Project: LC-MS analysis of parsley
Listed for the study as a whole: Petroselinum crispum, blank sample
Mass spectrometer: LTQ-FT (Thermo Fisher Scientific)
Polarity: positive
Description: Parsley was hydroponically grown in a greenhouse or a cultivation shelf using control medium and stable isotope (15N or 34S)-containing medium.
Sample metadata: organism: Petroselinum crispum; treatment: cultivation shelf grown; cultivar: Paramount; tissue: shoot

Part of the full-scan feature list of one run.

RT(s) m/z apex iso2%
2230 716.262 1.6e4 -
2232 265.092 9.0e4 -
2232 858.229 8.2e4 5
2232 631.199 6.6e4 -
2232 430.121 6.3e4 -
2232 535.204 6.2e4 -
2232 425.143 4.0e4 62
2232 552.231 3.5e4 -
2232 843.273 2.0e4 -
2232 667.248 1.5e4 -
2234 538.288 5.7e4 -
2234 832.276 3.2e4 6
2234 434.204 2.9e4 -
2234 829.276 2.5e4 12
2234 615.253 1.9e4 -
2234 430.623 1.5e4 -
2234 827.300 1.5e4 -
2241 320.096 3.1e4 -
2244 494.189 4.5e4 -
2244 818.333 2.1e4 -
2246 338.107 1.3e5 2
2246 423.181 9.3e4 3
2246 1052.280 6.4e4 7
2246 465.235 2.2e4 -
2248 820.347 9.4e4 -
2248 874.359 6.3e4 -
2248 692.263 4.7e4 -
2248 894.328 2.5e4 -
2248 354.177 2.2e4 -
2248 682.222 1.5e4 -
2250 796.347 1.1e5 3
2250 482.262 9.9e4 -
2253 447.225 4.8e4 -
2253 564.304 2.1e4 -
2255 452.194 4.7e4 -
2255 314.107 3.3e4 -
2255 486.293 2.3e4 -
2255 754.336 2.1e4 -
2257 458.261 1.2e5 -
2257 309.192 7.8e4 -
2257 478.194 4.0e4 -
2259 454.230 1.8e4 -
2262 371.208 6.0e4 -
2262 344.135 4.9e4 -
2264 412.219 8.7e4 -
2264 456.209 5.0e4 -
2264 427.126 2.6e4 -
2266 611.164 2.9e4 -
2271 341.140 2.1e4 -
2271 561.221 1.5e4 -
2273 376.235 1.7e4 -
2273 348.203 1.6e4 -
2275 452.215 7.8e4 -
2275 480.247 4.7e4 -
2275 417.178 2.8e4 -
2275 765.135 2.3e4 -
2278 479.121 3.7e4 -
2278 309.192 2.2e4 -
2278 389.219 1.8e4 -
2280 377.148 1.9e4 -
2282 341.140 3.1e4 -
2284 406.245 6.4e4 -
2284 434.277 3.0e4 -
2287 389.219 3.0e4 -
2287 771.189 1.9e4 -
2287 484.278 1.8e4 -
2289 382.209 2.6e4 -
2289 701.270 2.2e4 -
2289 404.229 1.9e4 -
2291 486.293 9.6e4 -
2291 573.278 2.6e4 -
2291 829.209 2.5e4 -
2293 479.191 9.6e4 2
2293 494.147 3.0e4 -
2293 463.217 3.0e4 -
2293 354.102 3.0e4 -
2293 898.492 1.8e4 -
2293 461.204 1.7e4 -
2293 794.331 1.6e4 -
2296 741.206 7.4e4 4
2296 482.262 1.8e4 -
2298 549.126 2.6e4 -
2298 489.199 1.7e4 -
2300 595.169 3.3e4 -
2304 346.151 6.2e4 -
2304 501.163 1.7e4 -
2307 801.193 8.7e4 10
2307 521.262 1.7e4 -
2309 350.219 7.3e4 -
2309 315.181 3.1e4 -
2309 665.378 1.5e4 -
2311 561.221 3.7e4 -
2313 325.141 4.2e4 -
2313 435.185 2.1e4 -
2316 458.261 1.2e5 -
2316 451.159 9.2e4 4
2316 539.176 5.5e4 -
2316 526.252 2.8e4 -
2318 498.156 1.2e5 3
2318 501.220 8.1e4 -
2318 523.202 3.1e4 -
2320 546.203 3.7e4 -
2320 207.138 3.1e4 -
2323 697.138 2.8e4 -
2323 507.210 1.7e4 -
2325 387.209 2.8e4 92
2327 790.428 7.5e4 5
2327 369.192 5.6e4 -
2327 445.209 1.9e4 -
2327 885.440 1.6e4 -
2330 550.179 9.7e4 2
2330 425.159 9.3e4 4
2330 519.246 7.3e4 -
2330 207.139 7.1e4 -
2330 225.149 3.1e4 -
2330 786.417 2.2e4 -
2330 409.185 2.1e4 -
2330 811.357 1.5e4 25
2332 463.219 8.6e4 -
2332 813.214 7.6e4 5
2332 425.094 3.9e4 -
2332 509.225 2.9e4 -
2332 508.278 2.2e4 -
2332 488.215 2.0e4 -
2332 859.220 1.6e4 -
2334 613.252 1.2e5 -
2334 480.246 6.1e4 -
2334 631.263 4.9e4 -
2334 595.242 2.9e4 -
2334 648.290 1.7e4 -
2336 501.176 9.6e4 3
2336 389.218 8.2e4 -
2336 681.170 2.7e4 -
2336 483.200 2.1e4 70
2336 546.221 1.9e4 -
2336 479.214 1.9e4 -
2341 340.161 2.0e4 -
2341 625.180 1.8e4 -
2343 565.122 6.3e4 -
2343 516.267 5.5e4 -
2346 497.261 2.1e4 -
2348 549.126 5.5e4 -
2348 517.205 3.9e4 -
2351 340.104 1.6e4 -
2353 340.161 5.1e4 -
2353 501.145 2.2e4 -
2353 352.161 1.8e4 -
2355 679.226 1.3e5 3
2355 480.246 5.3e4 -
2358 416.250 5.3e4 -
2358 444.282 3.5e4 -
2358 520.220 2.1e4 101
2358 524.236 1.9e4 -
2362 511.241 8.0e4 -
2362 427.089 6.4e4 -
2362 406.245 5.9e4 -
2362 434.276 4.3e4 -
2362 485.131 3.5e4 -
2362 227.165 3.2e4 -
2362 431.156 2.7e4 -
2367 565.121 6.7e4 2
2369 465.235 6.5e4 -
2369 631.262 5.9e4 4
2369 503.191 2.6e4 -
2369 517.230 2.5e4 -
2369 478.230 2.0e4 -
2372 613.252 3.7e4 -
2372 447.224 3.6e4 -
2372 588.252 2.3e4 -
2372 510.293 1.8e4 -
2374 526.230 2.4e4 -
2376 443.299 6.6e4 -
2376 459.699 2.2e4 -
2379 629.268 4.1e4 -
2379 458.298 3.0e4 -
2379 430.266 2.9e4 -
2379 309.192 2.6e4 -
2381 404.120 4.4e4 -
2381 398.204 1.5e4 -
2383 516.267 3.9e4 -
2383 813.213 2.4e4 9
2385 390.141 3.5e4 -
2385 499.227 2.0e4 -
2385 455.250 1.5e4 -
2388 562.179 1.0e5 2
2388 413.109 9.4e4 -
2388 621.184 6.6e4 -
2388 384.224 4.8e4 -
2388 433.172 3.3e4 -
2390 521.189 2.3e4 -
2390 420.188 2.2e4 -
2390 395.099 1.7e4 -
2397 521.203 1.0e5 -
2397 556.241 8.1e4 -
2397 425.146 4.5e4 -
2397 503.192 3.1e4 12
2397 510.293 2.2e4 -
2399 441.234 6.3e4 -
2399 434.204 3.6e4 -
2399 465.235 2.5e4 -
2399 447.224 1.9e4 -
2399 757.223 1.8e4 -
2399 534.214 1.5e4 -
2402 434.276 3.6e4 -
2404 861.437 2.8e4 -
2404 783.133 2.5e4 9
2404 363.159 1.8e4 -
2404 456.246 1.6e4 -
2406 380.193 1.0e5 -
2406 345.155 8.0e4 -
2409 447.115 4.2e4 5
2409 348.203 2.5e4 -
2409 305.124 1.6e4 -
2409 376.234 1.6e4 -
2411 432.188 1.1e5 -
2413 633.278 2.5e4 -
2416 361.091 6.4e4 -
2416 646.294 4.7e4 -
2416 706.238 2.5e4 -
2416 387.203 2.4e4 -
2418 471.128 3.0e4 -
2420 231.050 4.5e4 -
2420 418.081 2.1e4 -
2422 465.235 5.3e4 -
2422 511.241 2.2e4 -
2422 453.235 2.1e4 -
2422 521.261 1.7e4 -
2422 290.088 1.6e4 -
2425 361.091 1.0e5 3
2425 451.183 3.9e4 -
2425 683.219 3.7e4 -
2425 455.250 3.4e4 -
2425 345.117 2.8e4 -
2425 669.222 1.5e4 -
2427 395.099 9.9e4 -
2427 368.193 8.3e4 -
2427 1020.305 2.8e4 19
2427 511.159 2.7e4 -
2427 451.066 2.4e4 -
2427 667.245 2.2e4 -
2427 854.240 2.2e4 -
2427 458.190 2.1e4 -
2427 538.143 2.0e4 -
2427 991.351 1.7e4 -
2429 231.051 4.6e4 -
2429 698.175 3.6e4 13
2429 461.094 3.0e4 -
2429 672.223 1.7e4 -
2431 477.175 7.8e4 -
2431 484.277 4.8e4 -
2431 249.061 3.5e4 -
2431 669.300 2.6e4 -
2431 461.201 2.2e4 -
2431 417.073 2.1e4 -
2431 615.268 1.8e4 -
2434 340.104 8.9e4 -
2434 551.215 2.3e4 -
2434 507.209 2.1e4 -
2436 566.283 2.3e4 -
2438 607.205 3.8e4 -
2438 393.177 3.3e4 -
2438 410.204 2.1e4 -
2440 436.219 2.7e4 -
2440 452.193 2.0e4 -
2442 783.165 6.7e4 6
2442 455.133 3.5e4 -
2442 441.234 2.0e4 -
2442 471.115 2.0e4 -
2442 462.235 1.9e4 -
2445 323.207 7.0e4 -
2445 843.223 3.7e4 -
2447 949.266 1.7e4 13
2447 513.293 1.7e4 -
2449 479.212 4.6e4 -
2449 609.278 2.9e4 -
2451 472.277 8.9e4 -
2451 465.235 3.5e4 -
2451 513.163 1.8e4 -
2454 477.189 5.4e4 -
2454 339.093 4.5e4 -
2454 501.175 2.4e4 -
2454 477.141 2.1e4 -
2454 295.103 1.7e4 -
2456 506.168 3.8e4 -
2456 514.230 3.3e4 -
2456 247.097 2.2e4 -
2456 508.278 1.6e4 -
2458 488.215 4.7e4 -
2458 881.392 1.8e4 -
2458 321.083 1.7e4 -
2458 560.204 1.6e4 -
2461 339.108 8.9e4 -
2463 441.104 2.5e4 -
2465 533.261 5.2e4 -
2465 415.125 1.6e4 -
2467 432.152 6.1e4 -
2467 429.177 1.9e4 -
2470 542.262 9.5e4 -
2470 345.171 7.4e4 33
2470 363.181 4.8e4 -
2470 327.160 1.7e4 27
2470 538.288 1.7e4 -
2472 412.219 7.9e4 -
2472 373.114 6.9e4 -
2472 647.221 1.8e4 -
2472 619.279 1.7e4 -
2474 507.209 1.1e5 -
2474 570.278 7.8e4 -
2474 535.240 3.6e4 -
2474 787.270 2.5e4 7
2474 464.214 2.4e4 -
2474 489.199 1.9e4 -
2477 387.203 2.7e4 -
2477 413.146 2.6e4 -
2477 384.188 1.5e4 -
2479 611.163 1.2e5 -
2479 444.245 3.4e4 -
2481 509.178 6.6e4 -
2481 551.236 2.1e4 14
2484 482.261 8.6e4 -
2484 465.235 4.5e4 -
2484 609.278 3.5e4 -
2484 545.225 2.8e4 -
2484 383.208 2.7e4 -
2484 484.277 2.4e4 -
2484 458.261 2.0e4 -
2484 309.192 1.9e4 -
2484 503.191 1.6e4 -
2484 510.293 1.5e4 -
2486 467.250 5.2e4 -
2486 389.218 4.5e4 -
2486 447.224 1.7e4 -
2488 685.404 3.3e4 -
2490 512.236 5.0e4 -
2490 547.241 2.4e4 -
2490 350.218 1.7e4 -
2493 442.172 3.7e4 -
2493 352.161 2.3e4 -
2495 363.166 1.3e5 -
2495 309.134 5.2e4 -
2495 499.240 3.3e4 -
2495 245.081 3.3e4 -
2495 425.146 2.5e4 -
2495 399.166 2.1e4 -
2495 798.306 2.0e4 -
2495 345.155 1.9e4 -
2497 323.207 6.0e4 -
2497 281.139 2.0e4 -
2499 472.277 7.2e4 -
2499 478.230 4.5e4 -
2499 765.228 2.1e4 -
2502 551.215 5.1e4 -
2502 563.178 1.5e4 -
2504 711.180 1.3e5 3
2504 372.166 1.1e5 -
2504 383.171 5.8e4 -
2504 389.218 5.4e4 -
2504 419.193 4.0e4 -
2504 677.169 3.1e4 10
2504 581.189 2.6e4 -
2504 464.251 2.1e4 -
2504 799.215 2.1e4 -
2504 841.356 1.8e4 -
2504 344.129 1.7e4 -
2506 707.130 1.3e5 5
2506 608.221 9.2e4 2
2506 365.064 9.1e4 -
2506 327.108 7.1e4 -
2506 411.115 3.4e4 -
2506 429.141 2.7e4 -
2506 675.193 2.4e4 -
2506 762.322 2.4e4 -
2506 506.189 2.2e4 -
2506 457.149 2.0e4 -
2506 539.345 1.8e4 -
2506 581.247 1.7e4 -
2506 1033.234 1.7e4 20
2506 421.047 1.6e4 34
2506 325.114 1.5e4 -
2508 519.188 9.7e4 -
2508 349.090 4.3e4 -
2508 680.171 4.2e4 -
2508 670.238 3.8e4 -
2508 427.219 2.2e4 -
2508 706.123 2.2e4 -
2508 672.185 2.0e4 -
2511 445.136 6.6e4 -
2511 434.204 4.5e4 15
2511 616.263 2.4e4 -
2511 517.120 1.8e4 -
2511 473.192 1.7e4 -
2511 549.199 1.5e4 -
2513 492.246 3.9e4 -
2513 457.209 2.2e4 -
2515 518.262 2.4e4 -
2517 843.224 7.1e4 5
2517 473.213 3.7e4 22
2517 411.141 2.4e4 -
2517 490.230 1.6e4 -
2520 437.219 3.9e4 -
